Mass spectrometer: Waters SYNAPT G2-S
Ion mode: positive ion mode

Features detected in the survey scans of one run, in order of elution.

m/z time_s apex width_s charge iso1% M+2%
317.210 724 6.0e2 16 - - -
388.399 726 2.8e3 7 1 26 -
219.172 726 8.4e2 11 - - -
284.237 726 5.9e2 44 - - -
214.249 728 5.7e2 11 - - -
823.354 728 5.1e2 20 - - -
301.141 731 1.2e4 9 1 20 -
317.116 731 1.5e3 7 - - -
141.953 731 1.0e3 31 - - -
255.172 731 5.9e2 14 - - -
273.184 733 4.6e3 9 1 17 -
191.139 735 1.6e3 22 1 24 -
790.583 737 1.8e3 5 - - -
252.156 737 1.5e3 5 - - -
181.117 737 6.6e2 14 - - -
746.554 739 2.8e3 13 1 33 -
658.496 741 6.9e3 7 - - -
702.525 741 5.0e3 9 1 37 -
668.639 741 6.8e2 20 - - -
255.231 741 5.8e2 25 - - -
575.119 742 1.4e4 9 1 32 -
614.466 742 8.8e3 9 1 37 -
597.103 742 8.7e3 9 1 26 -
613.077 742 7.0e3 9 - - -
592.146 742 6.4e3 7 - - -
620.179 742 1.4e3 7 - - -
635.397 742 1.4e3 13 - - -
810.595 742 1.4e3 11 - - -
679.431 742 1.0e3 14 - - -
618.163 742 8.2e2 7 - - -
570.438 746 5.6e3 11 1 38 9
273.167 746 6.1e2 14 - - -
526.409 748 5.4e3 11 1 29 -
722.531 748 2.0e3 10 1 34 -
766.561 748 1.8e3 12 1 43 -
678.504 748 1.3e3 23 1 49 -
443.308 748 1.1e3 7 - - -
465.353 748 1.0e3 7 - - -
503.310 748 9.8e2 7 - - -
227.197 749 4.2e3 11 1 22 -
